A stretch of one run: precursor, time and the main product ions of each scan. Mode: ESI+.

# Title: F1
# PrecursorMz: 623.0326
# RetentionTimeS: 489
       MZ    I(rel)
 540.0053      1000
 623.0314       960
 477.9891       415
 558.0159       363
 475.9933       250
 455.9873       214
 393.9706       213
 331.9527       143
 413.9761       142
 415.9724       139
 620.7047       128
 541.0077       121
 351.9599        86
 289.9424        65
END

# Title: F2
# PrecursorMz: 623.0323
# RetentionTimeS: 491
       MZ    I(rel)
 540.0062      1000
 623.0327       941
 477.9890       403
 558.0164       310
 475.9922       253
 393.9687       196
 455.9861       189
 413.9746       160
 415.9713       155
 620.7056       117
 541.0098       112
 331.9521       112
 351.9572        86
 289.9417        63
END

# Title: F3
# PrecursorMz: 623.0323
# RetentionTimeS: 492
       MZ    I(rel)
 623.0313      1000
 540.0054       985
 477.9887       405
 558.0172       339
 475.9929       230
 455.9863       197
 393.9715       180
 413.9750       144
 620.7078       121
 415.9718       115
 541.0085       113
 331.9527       106
 351.9608        91
 289.9409        63
END

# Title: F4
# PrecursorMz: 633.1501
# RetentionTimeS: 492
       MZ    I(rel)
 633.1509      1000
 357.0657        77
 301.0583        43
 356.0695        42
 225.0571        40
 223.0618        39
 299.0621        38
 287.0060        35
 355.0689        33
 361.0263        31
 285.0091        30
 358.0686        26
 227.0414        24
 224.0661        20
END

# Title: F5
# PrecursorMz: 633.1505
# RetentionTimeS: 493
       MZ    I(rel)
 633.1489      1000
 357.0674       107
 285.0090        80
 223.0616        72
 301.0606        71
 356.0692        67
 355.0670        66
 225.0472        64
 299.0616        62
 361.0261        53
 358.0680        45
 227.0386        45
 224.0627        43
 287.0065        41
END

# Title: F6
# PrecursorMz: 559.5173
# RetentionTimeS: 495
       MZ    I(rel)
 559.5197      1000
 346.7865        31
 184.8947        28
 388.1013        27
 275.2315        27
 235.2112        25
 205.0404        23
 282.3279        23
END

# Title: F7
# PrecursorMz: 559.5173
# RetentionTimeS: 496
       MZ    I(rel)
 559.5158      1000
 239.9215        43
 557.3668        41
 244.8515        39
 245.1213        38
 501.3663        34
END

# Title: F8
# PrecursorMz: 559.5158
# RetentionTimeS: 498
       MZ    I(rel)
 559.5150      1000
 282.2886        79
 166.1299        64
 129.0723        63
 119.0788        49
 155.0719        47
 268.3034        44
END

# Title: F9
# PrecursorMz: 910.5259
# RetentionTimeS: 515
       MZ    I(rel)
 305.9790      1000
 910.5201       231
 306.9810       182
 303.9901        95
 307.9846        84
 605.5422        49
 291.0000        42
END

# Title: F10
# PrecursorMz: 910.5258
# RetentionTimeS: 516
       MZ    I(rel)
 305.9792      1000
 306.9810       177
 910.5259       112
 303.9954        60
 307.9728        53
 307.9925        52
 605.5560        52
 102.0942        45
END

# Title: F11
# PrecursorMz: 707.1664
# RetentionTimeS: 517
       MZ    I(rel)
 707.1682      1000
 357.0674        87
 299.0586        59
 355.0658        57
 359.0280        52
 356.0695        49
 301.0575        45
 358.0665        36
 361.0277        32
 360.0296        31
 223.0638        28
 225.0458        25
 300.0616        25
 373.0933        23
END

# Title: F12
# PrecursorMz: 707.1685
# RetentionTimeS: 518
       MZ    I(rel)
 707.1688      1000
 357.0677        72
 299.0616        47
 356.0710        45
 355.0700        41
 223.0633        39
 361.0245        37
 301.0587        35
 359.0269        31
 285.0095        26
 300.0595        25
 360.0278        23
 358.0680        22
 287.0065        22
END

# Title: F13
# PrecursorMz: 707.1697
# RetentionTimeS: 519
       MZ    I(rel)
 707.1690      1000
 357.0679        93
 223.0645        88
 361.0284        81
 355.0710        71
 225.0425        66
 299.0653        62
 356.0688        56
 360.0284        55
 300.0639        53
 301.0543        48
 285.0089        45
 359.0332        42
 305.0194        42
END

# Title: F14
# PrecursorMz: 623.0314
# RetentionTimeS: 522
       MZ    I(rel)
 540.0055      1000
 623.0312       953
 558.0147       360
 477.9879       346
 475.9931       256
 620.7053       238
 393.9695       222
 455.9863       188
 413.9771       156
 415.9721       149
 541.0071       143
 331.9520       116
 351.9597        91
 457.9846        67
END

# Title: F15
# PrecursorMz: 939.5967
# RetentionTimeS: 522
       MZ    I(rel)
 939.5989      1000
 184.0708        33
 661.4484        25
 813.6661        24
 416.1841        21
 335.2138        20
 417.1826        19
 527.3005        18
 528.3008        18
 661.3973        18
 529.3033        16
 937.5728        16
 638.3150        16
 277.2165        15
END

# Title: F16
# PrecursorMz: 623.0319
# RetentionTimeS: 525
       MZ    I(rel)
 623.0319      1000
 540.0057       953
 477.9885       382
 558.0161       310
 620.7054       235
 475.9930       218
 455.9863       217
 393.9685       201
 415.9721       156
 413.9776       133
 331.9524       122
 541.0080       108
 351.9572        73
 289.9421        60
END

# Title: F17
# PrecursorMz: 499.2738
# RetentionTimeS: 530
       MZ    I(rel)
 499.2751      1000
 300.3241       711
 301.3411       188
 184.8937        93
 302.3309        73
 189.0158        68
 113.0619        62
 334.1320        61
 381.8036        61
 342.3711        60
 282.3159        59
 230.2486        56
 285.8153        56
 371.1768        56
END

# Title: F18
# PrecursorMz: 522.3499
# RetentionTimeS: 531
       MZ    I(rel)
 366.1683      1000
 190.8997       761
 209.1173       702
 365.1738       642
 215.0648       627
 309.1225       619
 310.1041       619
 391.0328       619
 387.8076       590
 320.8680       560
 225.0456       523
 459.2166       493
 107.9708       478
 356.3908       463
END

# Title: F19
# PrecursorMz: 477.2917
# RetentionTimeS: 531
       MZ    I(rel)
 253.0423      1000
 309.1036       393
 365.1665       277
 254.0438       161
 310.1063        95
 271.0544        82
 147.1155        69
 366.1682        67
 327.1154        64
END

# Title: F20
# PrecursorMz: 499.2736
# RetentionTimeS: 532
       MZ    I(rel)
 499.2726      1000
 300.3267       239
 121.0103        50
 301.3289        47
 191.0333        38
 302.3339        35
 149.1321        33
 186.8805        32
 180.9124        32
 106.0520        31
 135.1120        29
 283.3259        28
 315.1655        28
 190.9104        27
END

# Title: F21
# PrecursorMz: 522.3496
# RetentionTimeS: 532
       MZ    I(rel)
 328.3445      1000
 311.1106       730
 335.0209       730
 109.0979       618
  97.0994       600
 253.0460       583
 270.3040       574
 281.0522       574
 190.9020       565
 191.1897       565
 184.8885       513
 153.0483       496
 382.1003       478
 328.3859       461
END

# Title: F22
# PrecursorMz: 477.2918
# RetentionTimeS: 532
       MZ    I(rel)
 253.0420      1000
 309.1057       303
 365.1643       174
 254.0450       104
 147.1167        88
 271.0523        79
 310.1118        59
 177.0124        44
END

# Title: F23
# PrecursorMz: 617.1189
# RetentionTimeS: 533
       MZ    I(rel)
 617.1186      1000
 225.0420       167
 301.0596       130
 300.0651       111
 224.0717       107
 223.0645       106
 299.0594       101
 355.0718        96
 227.0454        65
 357.0693        58
 302.0661        56
 540.0042        56
 226.0444        44
 286.0049        39
END

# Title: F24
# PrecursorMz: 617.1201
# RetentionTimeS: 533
       MZ    I(rel)
 617.1168      1000
 540.0037       135
 301.0612       128
 225.0403       118
 223.0623       111
 299.0617       110
 225.0606        91
 357.0655        86
 475.9894        85
 300.0645        74
 355.0566        71
 477.9988        62
 358.0619        50
 353.9543        49
END

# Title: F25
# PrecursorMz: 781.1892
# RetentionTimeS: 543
       MZ    I(rel)
 781.1887      1000
 184.0752       260
 164.0074       231
 737.5435       167
 373.0916       135
 356.0684       132
 357.0660       132
 618.5858       130
 301.0663       126
 167.0532       120
 285.0156       116
 299.0592       103
 417.0348        99
 415.0374        97
END

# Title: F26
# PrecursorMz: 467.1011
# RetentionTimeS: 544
       MZ    I(rel)
 467.1007      1000
 272.2978        29
 225.0484        25
 329.1706        21
 356.3816        16
 300.3294        15
 239.2463        14
 321.1619        14
 273.2951        13
 157.0656        12
 338.3778        12
 281.0277        12
 227.0552        11
 244.9879        11
END

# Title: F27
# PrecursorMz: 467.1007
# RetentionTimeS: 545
       MZ    I(rel)
 467.1004      1000
 272.2896        78
 300.3167        55
 340.3931        52
 338.3773        34
 171.0040        32
 167.0558        31
 121.1049        30
 107.9721        29
 123.0363        29
 363.0135        29
 315.3387        28
 273.2900        27
 465.2952        26
END

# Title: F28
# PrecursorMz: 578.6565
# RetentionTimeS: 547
       MZ    I(rel)
 578.6584      1000
 300.3266       112
 576.6412        95
 268.2998        62
 270.3173        60
 352.3932        60
 324.3627        56
 296.3337        44
 282.2789        39
 326.3846        35
 324.3326        28
 284.3351        23
 296.2927        23
 340.3962        23
END

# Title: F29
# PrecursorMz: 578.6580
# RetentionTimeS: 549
       MZ    I(rel)
 578.6575      1000
 300.3238        81
 576.6516        71
 352.4014        68
 296.3257        67
 326.3751        49
 324.3595        41
 268.3023        30
 562.6385        28
 270.3102        26
 327.3860        23
 284.8129        21
 284.3378        20
 310.3083        16
END

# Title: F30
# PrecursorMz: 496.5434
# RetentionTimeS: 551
       MZ    I(rel)
 300.3253      1000
 301.3271       213
 187.0359       116
 363.7864        81
 171.0138        76
 282.3118        73
 437.1943        50
 336.8056        46
 350.3444        43
END

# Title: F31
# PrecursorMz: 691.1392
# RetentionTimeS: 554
       MZ    I(rel)
 691.1383      1000
 299.0631       110
 223.0593        81
 357.0664        62
 225.0456        61
 301.0572        60
 300.0651        56
 355.0680        40
 224.0642        33
 356.0705        32
 285.0087        30
 373.1049        23
 358.0720        22
 287.0095        21
END

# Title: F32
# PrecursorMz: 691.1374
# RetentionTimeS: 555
       MZ    I(rel)
 691.1393      1000
 299.0599        83
 223.0616        74
 301.0570        65
 357.0690        63
 356.0685        51
 300.0651        47
 355.0680        44
 225.0619        41
 225.0432        41
 285.0074        30
 224.0615        29
 226.0401        21
 361.0193        20
END

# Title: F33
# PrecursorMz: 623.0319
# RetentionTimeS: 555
       MZ    I(rel)
 540.0056      1000
 623.0315       978
 620.7057       419
 477.9879       345
 558.0187       265
 475.9939       214
 393.9692       181
 455.9881       162
 541.0093       145
 415.9716       121
 413.9769       116
 331.9527       110
 289.9427        87
 353.9540        63
END

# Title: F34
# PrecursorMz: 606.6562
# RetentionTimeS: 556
       MZ    I(rel)
 606.6596      1000
 296.3291       198
 352.3891       181
 323.3322       166
 267.2644       146
 590.6571       105
 282.3173        99
 284.3240        68
 604.6723        66
 350.3774        64
 354.3730        61
 340.3896        55
 603.5392        55
 250.2729        49
END

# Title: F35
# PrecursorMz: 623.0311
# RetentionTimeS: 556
       MZ    I(rel)
 540.0045      1000
 623.0332       887
 620.7062       504
 477.9885       463
 558.0164       350
 393.9689       255
 475.9933       240
 455.9883       186
 413.9755       168
 415.9716       148
 541.0083       128
 331.9516       119
 351.9580        92
 287.9483        82
END

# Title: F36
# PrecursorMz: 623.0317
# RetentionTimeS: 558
       MZ    I(rel)
 540.0040      1000
 623.0321       904
 620.7072       481
 477.9873       449
 558.0168       351
 475.9951       272
 455.9865       234
 393.9714       206
 413.9758       172
 415.9715       158
 541.0125       109
 331.9543        98
 351.9609        84
 457.9821        77
END

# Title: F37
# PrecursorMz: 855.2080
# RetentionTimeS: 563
       MZ    I(rel)
 855.2047      1000
 299.0640       236
 355.0668       221
 357.0696       112
 429.0870       110
 223.0618       110
 300.0634       103
 356.0699       102
 361.0260        94
 372.1005        82
 301.0583        72
 285.0079        71
 371.0931        69
 359.0248        65
END

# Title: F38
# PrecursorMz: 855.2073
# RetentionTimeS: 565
       MZ    I(rel)
 855.2076      1000
 355.0696       159
 357.0676       120
 356.0706       115
 299.0608        98
 359.0277        69
 361.0266        57
 285.0089        51
 360.0285        46
 301.0579        45
 371.1000        41
 300.0613        40
 223.0641        37
 372.1021        35
END

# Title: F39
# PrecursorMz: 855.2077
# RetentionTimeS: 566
       MZ    I(rel)
 855.2094      1000
 357.0691       168
 355.0690       157
 356.0735       146
 299.0626       128
 359.0264       125
 301.0587       105
 300.0589        75
 373.0947        70
 361.0260        65
 371.1001        53
 223.0595        51
 360.0251        48
 285.0081        42
END

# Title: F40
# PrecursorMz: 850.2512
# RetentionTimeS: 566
       MZ    I(rel)
 355.0699      1000
 299.0605       802
 359.0258       546
 371.1013       408
 356.0663       406
 223.0638       375
 285.0107       287
 357.0693       278
 373.0800       258
 429.0844       238
 167.0548       186
 415.0368       162
 303.0143       146
 430.0902       133
END

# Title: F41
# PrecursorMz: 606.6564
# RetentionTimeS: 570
       MZ    I(rel)
 296.3313      1000
 267.2696       236
 323.3335       230
 352.3802       198
 297.3375       187
 282.3193       175
 353.3947       168
 356.3898       155
 354.3619       154
 268.2797       128
 591.6913       121
 300.3270       114
 167.0550       111
 308.2943       111
END

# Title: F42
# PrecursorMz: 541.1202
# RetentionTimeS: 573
       MZ    I(rel)
 541.1208      1000
 301.0617        71
 538.6199        56
 300.3257        44
 299.0616        42
 300.0613        33
 167.0542        23
 537.6205        21
 302.0606        19
 169.0527        17
 346.9724        17
 301.3274        12
 344.9796        11
 417.0344        10
END

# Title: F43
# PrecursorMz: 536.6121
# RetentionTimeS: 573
       MZ    I(rel)
 536.6111      1000
 299.0609       739
 167.0553       260
 300.0614       179
 344.9770       166
 301.0591       108
 281.0498       100
 415.0357       100
 239.0941        94
 225.0414        80
 359.0268        80
 300.3249        68
 149.0454        61
 223.0638        49
END

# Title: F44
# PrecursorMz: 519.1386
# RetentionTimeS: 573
       MZ    I(rel)
 299.0613      1000
 167.0556       607
 344.9764       274
 300.0623       218
 239.0950       208
 225.0415       192
 301.0625       169
 281.0507       132
 283.0291       112
 149.0445        96
 345.9781        79
 359.0328        74
 223.0655        70
 416.0281        63
END

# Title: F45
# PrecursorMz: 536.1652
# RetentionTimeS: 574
       MZ    I(rel)
 299.0607      1000
 167.0544       433
 300.0607       240
 344.9759       200
 239.0940       161
 301.0587       125
 300.3267       121
 281.0518       111
 415.0362       107
 359.0291        97
 168.0551        92
 223.0632        90
 284.3287        82
 149.0447        80
END

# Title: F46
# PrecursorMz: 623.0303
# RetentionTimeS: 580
       MZ    I(rel)
 540.0045      1000
 620.7057       907
 623.0310       879
 477.9878       346
 558.0101       313
 393.9702       262
 475.9947       246
 455.9860       214
 300.3262       175
 413.9739       136
 289.9436       118
 541.0162       111
 351.9606       107
 331.9568        88
END

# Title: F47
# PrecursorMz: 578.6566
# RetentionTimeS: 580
       MZ    I(rel)
 578.6583      1000
 300.3294       142
 324.3584        48
 576.6536        43
 562.6299        40
 296.3279        36
 352.3955        35
 300.2870        27
 563.6282        26
 239.2378        24
 268.3001        22
 326.3828        21
 207.0877        20
 269.3089        19
END

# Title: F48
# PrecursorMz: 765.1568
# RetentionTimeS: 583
       MZ    I(rel)
 765.1568      1000
 299.0648       175
 357.0716       143
 223.0606       126
 300.0599       125
 225.0423       123
 355.0664       102
 224.0633        81
 356.0727        66
 285.0082        64
 361.0271        55
 358.0713        52
 359.0287        51
 371.1031        49
END

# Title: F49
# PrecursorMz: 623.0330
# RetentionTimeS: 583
       MZ    I(rel)
 620.7075      1000
 540.0055       990
 623.0322       803
 477.9885       393
 558.0204       349
 475.9942       276
 300.3276       246
 393.9716       245
 455.9856       204
 413.9774       170
 331.9554       129
 415.9703       111
 541.0093       107
 289.9414       102
END

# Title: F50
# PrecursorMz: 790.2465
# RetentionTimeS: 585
       MZ    I(rel)
 184.0727      1000
 355.0693       286
 237.0772       263
 299.0604       228
 359.0272       160
 238.0783       111
 285.0095        80
 225.0364        79
 223.0620        63
 373.0781        63
 185.0745        62
 371.1033        62
 239.0748        54
 357.0618        54
END

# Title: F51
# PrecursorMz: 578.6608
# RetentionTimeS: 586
       MZ    I(rel)
 578.6592      1000
 300.3247       239
 296.3318       152
 576.6418        78
 268.2975        70
 324.3651        58
 326.3815        49
 352.3856        49
 338.3760        44
 301.3243        40
 195.0989        34
 282.3059        33
 325.3590        33
 285.3355        28
END

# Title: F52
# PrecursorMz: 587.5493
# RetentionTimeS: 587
       MZ    I(rel)
 587.5473      1000
 201.0153        39
 248.9919        38
 290.9926        37
 363.2273        36
 310.3156        35
 532.1690        32
 464.1679        32
 531.4854        31
 175.0346        30
 213.0458        30
 158.0151        30
 294.9964        30
END

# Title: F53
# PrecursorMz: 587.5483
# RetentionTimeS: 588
       MZ    I(rel)
 587.5466      1000
 340.3947        32
 226.9523        26
 431.3601        25
 585.5909        22
 236.0968        21
 272.1016        19
 255.1602        18
 474.9733        18
 138.0604        17
 544.2583        17
 429.1591        17
 536.6192        17
END

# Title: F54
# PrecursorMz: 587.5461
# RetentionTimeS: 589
       MZ    I(rel)
 587.5451      1000
 226.9529        26
 216.9201        21
 340.3929        18
 407.0466        16
 585.4785        15
 296.3297        14
 555.2627        13
 321.1445        13
 418.1883        13
 188.0312        11
 213.0128        11
 107.9657        11
 518.0111        11
END

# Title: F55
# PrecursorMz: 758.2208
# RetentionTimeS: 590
       MZ    I(rel)
 299.0618      1000
 359.0262       489
 167.0566       356
 239.0944       344
 225.0450       257
 281.0529       230
 300.0642       217
 429.0825       190
 355.0659       180
 295.1009       166
 356.0730       166
 240.0941       159
 415.0350       143
 431.0847       116
END

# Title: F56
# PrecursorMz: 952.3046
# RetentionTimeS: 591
       MZ    I(rel)
 541.1190      1000
 542.1217       542
 433.0717       517
 543.1205       445
 467.1064       369
 615.1371       329
 355.0693       218
 544.1101       164
 616.1453       134
 434.0756       131
 507.0941       126
 285.0350        98
 468.0997        97
 618.1318        89
END

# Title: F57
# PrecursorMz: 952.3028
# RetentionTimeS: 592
       MZ    I(rel)
 541.1176      1000
 542.1206       464
 543.1199       460
 467.1045       396
 433.0731       384
 615.1396       186
 507.1005       173
 469.0944       163
 435.0811       160
 544.1218       140
 355.0639       138
 616.1329       130
 434.0756       121
 545.1245       116
END

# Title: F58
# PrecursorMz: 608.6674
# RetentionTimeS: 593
       MZ    I(rel)
 608.6668      1000
 606.6562       899
 296.3290       446
 310.3083       326
 352.3908       220
 353.3944       163
 267.2694       139
 282.2726       135
 323.3310       108
 299.3029        85
 328.3519        85
 297.3263        81
 268.2782        74
 310.2704        67
END

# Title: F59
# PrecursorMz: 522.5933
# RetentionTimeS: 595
       MZ    I(rel)
 522.5945      1000
 356.3851       142
 328.3585       123
 370.3980        98
 308.1219        78
 329.3545        65
 340.3996        65
 357.3925        64
 109.0681        63
 240.1355        60
 282.3253        60
 237.1010        56
 316.2077        56
 134.9967        54
END

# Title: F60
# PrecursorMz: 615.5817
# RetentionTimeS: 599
       MZ    I(rel)
 615.5791      1000
 213.0814        62
 613.6207        60
 549.4767        50
 598.5159        47
 175.9500        44
 310.2725        44
 227.1702        42
 275.1542        42
 438.2965        42
 217.0816        42
 279.0084        39
 243.9773        38
END

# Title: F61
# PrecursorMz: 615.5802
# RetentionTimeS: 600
       MZ    I(rel)
 615.5787      1000
 226.9531        53
 175.9546        38
 106.0679        35
 350.9992        35
 168.0533        31
 323.1612        30
 242.9427        29
 158.9536        26
 358.0681        26
 303.9783        25
 304.0224        23
END

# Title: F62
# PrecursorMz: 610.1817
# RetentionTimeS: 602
       MZ    I(rel)
 355.0677      1000
 239.0947       733
 299.0609       605
 285.0098       479
 356.0710       382
 167.0561       301
 418.9962       248
 357.0688       213
 608.6735       202
 300.0594       159
 415.0388       140
 221.0836       138
 286.0123       136
 303.0186       134
END

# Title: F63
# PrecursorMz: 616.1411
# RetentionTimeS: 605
       MZ    I(rel)
 357.0672      1000
 616.1386       821
 358.0665       761
 239.0956       758
 241.0917       653
 301.0615       648
 240.0945       582
 287.0078       539
 286.0084       527
 356.0714       489
 167.0544       430
 359.0670       405
 299.0624       390
 285.0099       347
END

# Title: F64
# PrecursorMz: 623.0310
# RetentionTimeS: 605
       MZ    I(rel)
 620.7039      1000
 623.0315       385
 540.0052       293
 300.3241       234
 558.0149       137
 477.9886       106
 393.9708        69
 455.9866        67
 301.3279        62
 475.9950        59
 331.9590        48
 287.9449        43
 415.9680        41
 541.0146        41
END

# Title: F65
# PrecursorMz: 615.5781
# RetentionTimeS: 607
       MZ    I(rel)
 615.5801      1000
 357.0665       155
 287.0002       126
 239.0928       123
 302.0596        99
 167.0593        96
 241.0935        93
 356.0714        75
 299.0550        72
 285.0141        72
 305.0164        68
 240.1041        68
 301.0565        65
 168.0557        52
END

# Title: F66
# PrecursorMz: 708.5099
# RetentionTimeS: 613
       MZ    I(rel)
 551.3267      1000
 495.2646       796
 607.3900       723
 663.4492       437
 552.3270       313
 608.3896       282
 496.2693       215
 664.4541       189
 439.2018       157
 553.3296        93
 609.3937        74
END

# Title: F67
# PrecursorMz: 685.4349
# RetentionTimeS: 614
       MZ    I(rel)
 685.4352      1000
END

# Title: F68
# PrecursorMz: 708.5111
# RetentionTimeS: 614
       MZ    I(rel)
 551.3279      1000
 495.2652       954
 607.3915       758
 663.4551       394
 552.3320       327
 496.2689       269
 608.3943       259
 664.4579       185
 439.2013       163
 553.3344        78
 609.3999        64
 497.2705        53
END

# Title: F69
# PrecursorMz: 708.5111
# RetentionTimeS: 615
       MZ    I(rel)
 495.2643      1000
 551.3264       954
 607.3906       723
 663.4530       382
 552.3309       358
 496.2686       299
 608.3944       272
 439.2018       232
 664.4551       159
 440.2058        77
 609.3994        75
 553.3305        49
END

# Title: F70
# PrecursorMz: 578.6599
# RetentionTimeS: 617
       MZ    I(rel)
 578.6589      1000
 300.3234       134
 301.3280        85
 324.3590        55
 296.3259        48
 326.3735        39
 282.3166        37
 270.3212        36
 338.3854        35
 297.3299        29
 272.9761        27
 325.3748        26
 576.6475        24
 280.1250        23
END

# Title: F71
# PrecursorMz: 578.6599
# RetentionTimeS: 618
       MZ    I(rel)
 578.6600      1000
 300.3264       341
 268.2998        70
 324.3572        62
 326.3760        59
 576.6265        56
 270.3167        55
 301.3290        50
 282.3196        46
 296.3355        39
 352.3886        35
 562.6352        29
 205.0001        25
 226.9572        22
END

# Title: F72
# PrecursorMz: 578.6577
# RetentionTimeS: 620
       MZ    I(rel)
 578.6587      1000
 300.3250       245
 576.6484        69
 324.3659        61
 296.3233        57
 301.3322        40
 268.2999        37
 352.3932        29
 323.3337        25
 326.3739        24
 270.3085        24
 299.3019        24
 328.1938        20
 369.1150        19
END

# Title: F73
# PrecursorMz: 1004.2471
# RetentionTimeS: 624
       MZ    I(rel)
1004.2461      1000
 355.0704       405
 359.0284       339
 356.0682       318
 299.0612       255
 357.0643       253
 372.0979       205
 358.0688       156
 429.0881       144
 285.0082       142
 431.0846       136
 301.0599       130
 361.0273       126
 373.1086       126
END

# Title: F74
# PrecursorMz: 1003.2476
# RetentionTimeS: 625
       MZ    I(rel)
1003.2515      1000
 355.0659       719
 372.1011       522
 356.0699       489
 299.0622       408
 359.0304       363
 371.0986       295
 357.0700       293
 373.1012       249
 431.0830       225
 301.0566       189
 360.0356       185
 223.0605       167
 430.0868       138
END

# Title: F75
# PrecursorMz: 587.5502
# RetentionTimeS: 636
       MZ    I(rel)
 587.5521      1000
 295.1607       171
 204.9675       147
 256.9583       130
 340.4091       128
 283.1028       123
 284.3239       123
 325.2038       112
 584.6219       108
 151.0396       104
 248.9781       104
 334.0412       104
 184.0784       102
 387.2129       102
END

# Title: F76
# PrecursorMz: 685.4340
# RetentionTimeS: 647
       MZ    I(rel)
 685.4362      1000
 361.0322       127
 225.0417        98
 167.0550        93
 285.0080        78
 429.0822        77
 226.9479        75
 223.0770        73
 239.1014        73
 226.0414        69
 407.1454        65
 241.0898        63
 299.0670        63
 356.0724        63
END

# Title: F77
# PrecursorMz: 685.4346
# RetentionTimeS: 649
       MZ    I(rel)
 685.4338      1000
 359.0223       260
 360.0278       118
 429.0822        82
 355.0688        78
 367.1904        74
 123.0782        71
 356.0711        70
 221.0856        69
 299.0544        69
 683.6375        68
 176.0687        67
 447.1592        67
 214.0100        65
END

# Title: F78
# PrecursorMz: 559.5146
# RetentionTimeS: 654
       MZ    I(rel)
 559.5172      1000
 556.5444        82
 241.0378        71
 298.0747        71
 146.9619        63
 170.9585        63
 492.9560        61
 556.6273        60
 162.0500        56
 320.2538        56
 162.9963        54
 189.0467        52
 286.0040        50
 355.9958        50
END

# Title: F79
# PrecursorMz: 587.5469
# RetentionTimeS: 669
       MZ    I(rel)
 587.5455      1000
 585.5900        80
 198.0303        75
 117.9561        74
 453.0345        71
 186.0261        69
 296.3254        69
 328.2172        68
 437.2135        65
 317.2086        61
 566.9515        60
 386.8665        58
 158.9620        57
 331.0179        54
END

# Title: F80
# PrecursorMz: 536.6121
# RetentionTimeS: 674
       MZ    I(rel)
 536.6107      1000
 300.3236       111
 284.3319        51
 285.3272        16
 282.3174        16
 282.2773        12
 301.3311         9
 299.3052         7
END

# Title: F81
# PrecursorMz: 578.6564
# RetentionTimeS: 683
       MZ    I(rel)
 578.6604      1000
 300.3224       498
 576.6429        75
 270.3145        62
 328.3524        42
 297.3290        35
 269.3026        35
 324.3657        32
 284.3333        32
 301.3289        31
 282.2981        30
 271.3192        27
 296.3302        26
 352.3912        24
END

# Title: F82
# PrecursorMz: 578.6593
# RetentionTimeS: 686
       MZ    I(rel)
 578.6566      1000
 300.3248       519
 324.3652        83
 268.2935        74
 576.6459        68
 296.3309        60
 282.3193        49
 352.3909        45
 326.3842        38
 301.3227        37
 327.3913        23
 328.3639        22
 238.9546        22
 272.2959        21
END

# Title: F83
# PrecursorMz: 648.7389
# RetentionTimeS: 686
       MZ    I(rel)
 648.7330      1000
 328.3649        54
 282.3150        34
 226.2302        33
 382.0196        32
 238.9518        30
 309.3188        30
 646.7197        28
 300.3239        27
 311.0383        27
 329.3531        27
 334.0578        27
 469.3184        26
 520.5820        26
END

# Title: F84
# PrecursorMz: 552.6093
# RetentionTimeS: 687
       MZ    I(rel)
 550.6270      1000
 296.3300       892
 552.6133       760
 356.3856       206
 300.3247       166
 297.3322       146
 534.5984       142
 272.2944       134
 340.3881        95
 254.2840        93
 282.3217        76
 298.3478        71
 193.0856        63
 224.2384        59
END

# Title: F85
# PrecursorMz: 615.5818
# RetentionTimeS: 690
       MZ    I(rel)
 615.5763      1000
 283.2828        73
 226.9518        73
 398.9915        64
 197.0767        51
 176.0602        50
 393.2124        50
 310.3094        49
 344.2303        49
 531.3990        47
 388.1299        44
END

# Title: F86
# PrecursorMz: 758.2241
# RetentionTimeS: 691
       MZ    I(rel)
 299.0625      1000
 359.0261       680
 239.0941       615
 167.0548       386
 225.0386       325
 355.0662       311
 360.0284       297
 300.0571       287
 429.0855       282
 301.0594       229
 415.0405       177
 344.9743       169
 361.0255       157
 240.0949       136
END

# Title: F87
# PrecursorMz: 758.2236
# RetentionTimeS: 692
       MZ    I(rel)
 299.0610      1000
 359.0272       577
 239.0946       550
 167.0544       532
 360.0310       267
 355.0712       250
 300.0616       248
 225.0401       247
 415.0327       239
 429.0903       196
 281.0536       188
 301.0609       176
 149.0459       143
 361.0235       133
END

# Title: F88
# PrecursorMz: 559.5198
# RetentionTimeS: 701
       MZ    I(rel)
 559.5139      1000
 312.3609        87
 219.0912        71
 204.0598        57
 341.2037        55
 311.0437        53
 267.1016        48
END

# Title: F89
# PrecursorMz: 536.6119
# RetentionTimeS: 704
       MZ    I(rel)
 536.6122      1000
 300.3259       176
 284.3300        55
 301.3297        23
 282.3111        14
 282.2810         9
 285.3358         9
 338.3769         8
END

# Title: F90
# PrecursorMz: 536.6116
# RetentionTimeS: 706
       MZ    I(rel)
 536.6112      1000
 300.3250       180
 284.3326        31
 301.3274        25
 282.3108        11
 285.3351         9
 282.2833         8
END

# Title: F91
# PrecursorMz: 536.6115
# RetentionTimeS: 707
       MZ    I(rel)
 536.6113      1000
 300.3249       154
 284.3301        42
 301.3275        30
 282.3148        18
 282.2792        12
 285.3336         9
END

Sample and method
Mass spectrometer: maXis
Study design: Fungus gardens of the ant Trachymyrmex septentrionalis colonized with the fungal strain JKS1884 were deconstructed into many sub-samples and extracted for metabolomics. The design maps chemistry across fungus garden pieces, with ants, blanks and standards as controls.
Method: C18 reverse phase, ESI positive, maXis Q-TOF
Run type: blank
Dataset: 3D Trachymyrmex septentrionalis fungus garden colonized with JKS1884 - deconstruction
